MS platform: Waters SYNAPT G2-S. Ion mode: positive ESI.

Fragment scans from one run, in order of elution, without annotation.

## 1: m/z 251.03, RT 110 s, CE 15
strong (>30%): 117.42 138.95 161.02 175.63 190.98 195.16 202.51
medium (5-30%): 53.56 91.96 123.09

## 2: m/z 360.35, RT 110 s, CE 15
strong (>30%): 268.29 360.35
medium (5-30%): 91.05 175.23 189.96 192.98 220.97 268.81 269.29 279.12 319.04
weak (<5%): 71.53 122.15 125.81 166.96 190.96 279.29 360.54

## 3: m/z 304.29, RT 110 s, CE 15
strong (>30%): 66.29 77.06 153.79 181.40 212.23 213.23 302.52 304.29
medium (5-30%): 53.58 99.05 108.08 109.53 127.64 149.09 192.72 196.54 226.37 243.12

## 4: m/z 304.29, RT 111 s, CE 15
strong (>30%): 91.05 212.23 304.29
medium (5-30%): 58.06 67.85 73.65 161.04 215.88 221.81 232.88 255.61 258.39 259.42 261.52 265.84 284.25 292.20 298.17

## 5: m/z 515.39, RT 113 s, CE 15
strong (>30%): 58.36 83.92 133.94 169.48 179.61 190.88 209.62 210.96 212.24 240.26 269.81 283.26 304.96 320.03 426.32 428.76 468.26 515.51

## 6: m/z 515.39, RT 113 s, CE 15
strong (>30%): 82.11 106.86 182.22 240.26 285.48 313.98 316.87 330.20 361.15 401.36 407.63 422.45 423.46 424.46 482.17 510.44 515.51 515.53

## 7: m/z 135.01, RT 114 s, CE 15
strong (>30%): 52.08 57.28 63.30 64.01 67.48 68.75 74.66 75.24 82.03 83.39 86.45 89.53 90.29 90.37 101.47 111.30 117.79 118.19

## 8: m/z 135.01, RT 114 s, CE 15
strong (>30%): 90.65 91.16 118.43 128.11 135.01

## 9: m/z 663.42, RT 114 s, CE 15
strong (>30%): 383.12 439.18 495.25 551.30
medium (5-30%): 59.58 82.94 102.20 327.07 377.24 383.13 384.13 424.66 440.19 496.25 552.31 607.36 663.42 663.43

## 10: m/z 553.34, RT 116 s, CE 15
strong (>30%): 468.94 553.34
medium (5-30%): 74.10 138.95 240.23 240.27 313.17 335.71 339.30 345.18 362.50 369.17 439.18 439.69 442.19 479.32 496.28 553.35

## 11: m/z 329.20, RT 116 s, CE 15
strong (>30%): 91.05 240.26
medium (5-30%): 240.01 241.26 277.29
weak (<5%): 91.28 98.98 100.93 130.13 144.86 207.03 233.37 240.67 241.59 268.25 297.15 309.08 321.06

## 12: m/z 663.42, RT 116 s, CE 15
strong (>30%): 383.12 439.18 495.24 496.25 551.31 607.36
medium (5-30%): 327.06 384.12 440.19 552.30 552.31 553.31 608.37 663.42
weak (<5%): 328.07 428.46 497.25 663.41

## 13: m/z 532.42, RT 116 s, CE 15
strong (>30%): 115.02 143.01
medium (5-30%): 55.02 87.03 89.01 105.00 116.02 144.02 145.01 281.04 329.20 329.21 330.20 330.21 439.62 515.39 515.40 517.39

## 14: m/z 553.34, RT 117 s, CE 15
strong (>30%): 553.34
medium (5-30%): 127.09 137.13 282.04 313.17 355.05 436.39 490.26 537.43

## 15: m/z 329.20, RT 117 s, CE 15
strong (>30%): 91.05 240.26
medium (5-30%): 92.06 107.08 158.98 182.92 241.26 281.04
weak (<5%): 91.11 156.15 172.45 180.95 220.07 236.98 240.32 268.53 271.13 280.23

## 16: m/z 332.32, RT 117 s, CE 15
strong (>30%): 240.26 332.32
medium (5-30%): 91.05 138.95 162.98 190.98 200.55 219.01 241.26 251.68 261.05 273.04
weak (<5%): 104.15 153.93 156.67 164.96 214.28 320.57

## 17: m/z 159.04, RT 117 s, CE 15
strong (>30%): 74.45 77.00 86.99 87.02 88.53 98.91 101.00 106.31 115.00 116.05 117.00 119.02 129.04 139.53 141.04 145.02 146.02 159.04

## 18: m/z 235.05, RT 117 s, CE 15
strong (>30%): 53.19 54.58 92.22 112.69 119.00 122.96 124.08 138.95 166.13 174.85 235.06 235.34
medium (5-30%): 103.02

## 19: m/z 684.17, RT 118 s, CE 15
strong (>30%): 207.03 221.08 266.99 281.04 341.00 342.01 343.00 355.06 356.06 429.07 430.07 684.17
medium (5-30%): 147.06 281.04 282.04 324.98 418.98 437.24

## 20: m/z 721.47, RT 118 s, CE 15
strong (>30%): 116.07 318.33 336.30 367.86 401.53 579.01 621.59 629.46 695.18 697.12 721.35
medium (5-30%): 372.19 448.11 721.47

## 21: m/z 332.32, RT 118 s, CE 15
strong (>30%): 240.26 332.32
medium (5-30%): 91.05
weak (<5%): 136.97 138.94 138.95 156.96 159.04 163.28 172.97 190.98 212.23 219.01 220.01 220.99 241.27 243.06 261.05

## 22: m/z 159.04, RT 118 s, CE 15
strong (>30%): 52.53 87.03 113.00 117.00 129.04 141.03 155.08
medium (5-30%): 55.46 88.50 131.01 133.09

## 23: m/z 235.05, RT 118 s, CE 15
strong (>30%): 115.02 117.00 124.27 128.06 132.06 139.20 139.30 140.95 149.97 156.96 159.04 235.05
medium (5-30%): 122.95 142.13 235.39

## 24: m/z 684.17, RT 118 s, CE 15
strong (>30%): 207.03 221.08 266.99 341.00 342.00 355.06 429.07 430.07 684.18
medium (5-30%): 164.17 267.99 281.04 324.97 342.01 343.00 343.70 431.07 684.17

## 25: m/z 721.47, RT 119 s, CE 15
strong (>30%): 219.17 386.96 429.96 495.24 541.06 551.30 694.15 721.47
medium (5-30%): 282.81 287.73 368.09 607.35 721.61

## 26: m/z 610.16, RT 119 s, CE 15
strong (>30%): 221.08 266.99 281.04 355.06 356.06 610.17
medium (5-30%): 63.36 69.82 140.90 150.46 163.57 212.59 222.08 267.99 288.44 326.96 346.55 400.97

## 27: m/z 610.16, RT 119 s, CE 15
strong (>30%): 73.05 266.99 281.04 355.06 356.06 357.06 400.97
medium (5-30%): 147.06 148.06 205.37 207.03 217.06 221.08 221.08 223.07 267.99 295.40 468.88

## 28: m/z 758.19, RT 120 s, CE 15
strong (>30%): 281.04 341.00
medium (5-30%): 75.73 131.35 144.31 147.06 195.98 207.03 221.08 222.08 282.04 326.95 341.01 355.06 415.02 415.03 503.08 758.18

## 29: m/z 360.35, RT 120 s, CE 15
strong (>30%): 360.35
medium (5-30%): 91.05 104.05 134.98 170.30 231.02 234.60 268.28 268.29 268.29 269.29 275.15 296.98 326.95
weak (<5%): 81.74 181.12 247.05 251.76

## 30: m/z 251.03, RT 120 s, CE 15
strong (>30%): 68.04 104.73 115.45 138.95 138.95 156.96 166.03 166.96 181.24 194.05 195.75 223.08 227.09 229.76 237.97 238.70
medium (5-30%): 198.11

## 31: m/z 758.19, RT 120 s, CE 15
strong (>30%): 207.03 221.08 281.04 341.00 758.19
medium (5-30%): 147.06 266.99 282.04 283.05 326.95 342.00 343.01 355.06 416.02 429.07 431.07 503.09 504.08

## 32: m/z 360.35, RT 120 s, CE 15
strong (>30%): 360.35
medium (5-30%): 91.05 126.11 148.95 166.96 179.98 181.96 190.97 191.13 192.97 256.21 263.01 268.29 295.77 325.12 347.59 356.05
weak (<5%): 344.76

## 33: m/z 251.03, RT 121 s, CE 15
strong (>30%): 138.95 185.62 191.01 223.08
medium (5-30%): 208.99

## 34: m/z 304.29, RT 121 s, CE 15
strong (>30%): 70.56 83.64 91.05 100.00 105.25 106.95 129.07 159.57 159.86 171.25 193.50 201.69 208.03 221.95 235.73 260.93 304.28 304.29

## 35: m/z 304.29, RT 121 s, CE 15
strong (>30%): 304.29
medium (5-30%): 65.04 84.63 91.05 124.11 132.58 164.12 176.88 186.72 190.40 212.23 222.83 236.73 251.03 252.94 265.01 286.56 298.31

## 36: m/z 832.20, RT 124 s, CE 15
strong (>30%): 221.08 281.04 341.01 355.06 356.06 832.20
medium (5-30%): 73.05 147.06 166.16 207.03 223.98 239.85 266.99 357.05 413.31 414.70 732.52 774.97

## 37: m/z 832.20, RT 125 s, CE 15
strong (>30%): 266.99 281.04 341.00 355.06 356.06
medium (5-30%): 147.06 221.08 221.08 222.08 326.95 341.01 342.01 357.05 415.02 430.07 534.94 832.18 832.21

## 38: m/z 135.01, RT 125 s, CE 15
strong (>30%): 52.64 52.86 60.13 61.59 66.51 66.95 68.94 81.91 81.99 92.37 93.63 102.96 104.57 110.73 124.35 127.41 131.97
medium (5-30%): 132.34

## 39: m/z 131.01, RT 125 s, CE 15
strong (>30%): 55.94 89.28 120.07 128.89

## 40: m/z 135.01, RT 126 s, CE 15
strong (>30%): 108.20 133.33

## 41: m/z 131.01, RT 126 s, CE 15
strong (>30%): 77.64 91.05

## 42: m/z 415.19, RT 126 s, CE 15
strong (>30%): 119.08 182.90 406.31
medium (5-30%): 52.61 106.83 111.63 120.09 131.36 166.48 171.74 217.45 236.30 299.42 331.87 341.89 360.44 371.62 386.81

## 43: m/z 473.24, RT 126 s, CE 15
strong (>30%): 69.37 78.67 107.09 118.42 121.85 164.11 224.79 246.34 251.07 275.48 288.15 316.40 340.18 341.83 343.23 374.58 376.09 392.27

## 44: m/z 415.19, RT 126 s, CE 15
strong (>30%): 119.08 119.08
medium (5-30%): 63.16 90.32 104.06 117.07 120.09 181.15 259.04 284.98 304.92 358.43
weak (<5%): 91.05 117.45 148.11 191.51 202.86 326.96

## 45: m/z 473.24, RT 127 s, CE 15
strong (>30%): 61.35 90.38 157.54 296.13 403.97
medium (5-30%): 63.45 81.07 129.09 196.38 202.08 221.13 380.40 435.11 439.14

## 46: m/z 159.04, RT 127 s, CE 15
strong (>30%): 51.86 54.38 69.12 85.01 86.69 91.21 100.88 107.55 110.68 114.19 114.33 119.10 119.51 125.86 126.01 133.65 150.94 151.43

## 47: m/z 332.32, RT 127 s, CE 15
strong (>30%): 240.26 332.32
medium (5-30%): 82.89 91.05 138.95 219.01 241.26 261.05
weak (<5%): 78.98 92.06 122.96 156.96 192.49 194.97 220.01 226.79 261.47 322.42

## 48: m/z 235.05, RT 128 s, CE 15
strong (>30%): 102.03 136.07 138.95 138.95 235.05
medium (5-30%): 74.59 82.21 101.00 130.13 151.11 194.97 235.06

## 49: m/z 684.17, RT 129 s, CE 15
strong (>30%): 341.01 355.06 429.07
medium (5-30%): 147.06 207.03 221.08 266.99 281.04 324.98 342.00 343.00 356.05 400.97 401.97 429.08 430.07 431.07 684.17

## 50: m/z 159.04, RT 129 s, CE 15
strong (>30%): 62.99 91.02 102.01 114.00 115.02 128.02 129.03
medium (5-30%): 113.00 131.01

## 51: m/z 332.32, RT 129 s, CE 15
strong (>30%): 240.26 332.32
medium (5-30%): 91.05 138.95 156.96 193.11 218.46 219.01 241.27 261.05
weak (<5%): 111.02 122.95 130.96 162.98 164.97 174.98 201.00 332.70

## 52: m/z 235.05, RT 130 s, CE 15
strong (>30%): 105.00 124.09 138.95 164.11 198.91 223.03
medium (5-30%): 78.99 109.07 122.45 124.08 136.97 152.11

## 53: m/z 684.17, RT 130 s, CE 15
strong (>30%): 147.06 207.03 281.04 341.01 429.07
medium (5-30%): 73.04 221.08 266.99 268.99 342.01 342.01 343.00 343.01 355.06 356.06 430.07 431.07 684.18

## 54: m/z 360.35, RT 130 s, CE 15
strong (>30%): 149.56 268.29 360.35
medium (5-30%): 61.75 81.65 91.05 119.66 128.54 134.47 190.41 196.78 233.27 233.28 248.93 260.69 269.30 275.74 306.49

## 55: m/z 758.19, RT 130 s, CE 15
strong (>30%): 221.08 281.04 282.04 341.00 415.02 758.19
medium (5-30%): 73.05 147.06 238.60 266.99 282.04 326.95 327.95 341.01 355.06 430.07 505.08 595.71

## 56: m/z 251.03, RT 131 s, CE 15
strong (>30%): 85.07 119.01 133.10 135.99 138.95 153.20 220.19 232.35 237.90
medium (5-30%): 122.95 164.96 182.82 208.99 223.53 237.01

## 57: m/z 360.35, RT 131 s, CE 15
strong (>30%): 268.29 360.35
medium (5-30%): 91.05 122.95 164.94 195.30 199.82 206.99 209.29 210.39 221.07 236.09 269.30 270.73 291.51 301.44 306.64 349.08

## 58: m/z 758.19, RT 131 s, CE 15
strong (>30%): 281.04 341.00
medium (5-30%): 73.05 147.06 149.04 207.03 221.08 222.08 282.04 283.04 324.98 326.96 355.06 415.02 417.02 429.07 503.08 758.19

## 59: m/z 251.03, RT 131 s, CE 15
strong (>30%): 69.05 71.06 120.66 126.10 142.17 165.02 205.05 235.05

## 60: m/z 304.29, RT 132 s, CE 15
strong (>30%): 72.26 75.31 95.17 103.24 109.18 134.80 136.94 161.15 176.92 177.14 181.25 228.46 232.23 233.49 246.20 266.77 304.28 304.29

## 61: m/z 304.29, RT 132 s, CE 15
strong (>30%): 91.05 140.01 143.82 212.23 304.29
medium (5-30%): 53.30 77.07 93.64 130.07 139.84 140.95 144.02 156.96 167.96 216.71 219.91 268.69 279.04

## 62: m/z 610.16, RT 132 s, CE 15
strong (>30%): 266.99 281.04 355.06 356.06
medium (5-30%): 67.54 73.05 119.65 183.37 205.18 221.08 232.36 249.33 267.99 282.67 298.88 400.96 415.02 527.47

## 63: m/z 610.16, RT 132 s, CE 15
strong (>30%): 221.08 266.99 355.06 356.06
medium (5-30%): 73.16 115.15 147.06 267.99 281.04 281.05 306.24 384.94 400.97 450.05 497.65 543.43 549.96 610.15

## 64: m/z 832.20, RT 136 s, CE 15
strong (>30%): 281.04 355.06 356.05
medium (5-30%): 147.06 159.86 180.30 207.03 221.08 266.99 266.99 283.04 341.00 357.05 377.19 505.09 552.00 697.14 832.20

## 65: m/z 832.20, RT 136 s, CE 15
strong (>30%): 73.05 221.08 266.99 281.04 341.01 355.05 355.06 356.06 832.20
medium (5-30%): 149.04 207.03 357.06 400.97 415.03 503.07 550.88 575.53 832.21

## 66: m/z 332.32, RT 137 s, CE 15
strong (>30%): 240.26 332.32
medium (5-30%): 91.05 138.95 140.97 162.98 189.00 190.98 192.28 209.68 218.64 219.01 261.05 291.28 309.85
weak (<5%): 112.05 130.63 169.66

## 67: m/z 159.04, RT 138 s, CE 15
strong (>30%): 88.03 159.04
medium (5-30%): 73.76 94.32 97.06 101.01 125.89 146.18

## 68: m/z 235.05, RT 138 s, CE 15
strong (>30%): 57.12 138.95 172.98
medium (5-30%): 78.98 83.85 122.96 159.04 177.12 179.06 195.11 197.08 197.97 201.24 219.08 226.27

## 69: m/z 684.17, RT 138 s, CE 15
strong (>30%): 281.04 341.01 342.01 355.06 429.07 430.07 684.18
medium (5-30%): 73.05 147.06 207.02 207.03 221.08 223.08 266.99 282.04 343.00 356.05 451.43

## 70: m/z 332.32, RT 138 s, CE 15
strong (>30%): 91.05 240.26 332.32
medium (5-30%): 138.95 201.00 241.27
weak (<5%): 64.25 79.05 131.01 140.96 156.96 159.04 164.96 172.08 219.01 241.26 261.05 332.30

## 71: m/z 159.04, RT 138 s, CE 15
strong (>30%): 107.05 115.02 117.00 118.00 122.10 132.02 159.01 159.04

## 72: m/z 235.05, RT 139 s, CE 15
strong (>30%): 156.96 235.06
medium (5-30%): 104.02 166.01 194.09 208.10

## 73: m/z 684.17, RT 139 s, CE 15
strong (>30%): 147.06 207.03 266.99 341.01 342.01 355.06 429.07 684.17
medium (5-30%): 73.05 221.07 221.08 281.04 281.04 343.00 355.06 357.06 430.07 431.07

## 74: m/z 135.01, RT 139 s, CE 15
strong (>30%): 50.65 51.40 56.61 57.60 61.95 63.89 64.52 71.30 77.24 81.96 83.36 84.60 85.73 95.65 100.16 103.01 105.18 124.53
